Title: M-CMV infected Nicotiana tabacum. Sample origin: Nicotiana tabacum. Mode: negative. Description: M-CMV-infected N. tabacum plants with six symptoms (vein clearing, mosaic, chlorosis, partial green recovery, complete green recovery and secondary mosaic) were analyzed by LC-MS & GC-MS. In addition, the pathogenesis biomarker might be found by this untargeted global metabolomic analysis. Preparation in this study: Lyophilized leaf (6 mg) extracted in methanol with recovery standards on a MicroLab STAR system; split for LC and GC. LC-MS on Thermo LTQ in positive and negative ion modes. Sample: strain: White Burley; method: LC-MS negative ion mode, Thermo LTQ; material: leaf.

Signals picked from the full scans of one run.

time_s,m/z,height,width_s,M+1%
227,517.3,5.7e2,16,-
228,289.1,3.1e3,4,21
228,696.4,1.7e3,2,39
228,533.4,1.4e3,2,49
228,327.3,1.0e3,4,-
228,852.4,4.1e3,4,61
228,775.5,3.3e3,2,46
228,428.4,1.2e3,3,-
228,363.3,7.9e2,5,-
228,140.1,6.5e2,19,-
229,319.4,3.8e3,2,26
229,825.4,1.8e3,2,48
229,864.5,1.6e3,3,53
229,280.5,1.1e3,7,-
229,329.2,1.1e3,4,-
229,278.4,7.0e2,4,-
229,847.4,6.7e2,7,60
229,745.6,6.3e2,6,-
229,841.4,6.0e2,7,-
229,401.4,3.5e3,3,16
229,475.4,8.1e2,3,-
229,439.2,6.9e2,6,-
229,869.4,6.1e2,10,75
229,479.3,6.1e2,9,-
229,456.3,5.9e2,12,-
229,355.3,5.5e2,5,-
229,441.2,5.3e2,7,-
229,353.2,5.3e2,15,-
230,90.2,2.1e3,6,-
230,857.4,1.0e3,4,68
230,686.3,8.9e2,5,-
230,653.2,5.7e2,8,-
230,338.6,5.3e2,5,-
230,851.2,5.1e2,5,-
230,544.4,5.1e2,9,-
230,206.9,2.0e3,56,-
230,339.2,1.8e3,2,32
230,314.9,7.1e2,7,-
230,299.2,5.9e2,24,-
230,661.3,5.8e2,4,63
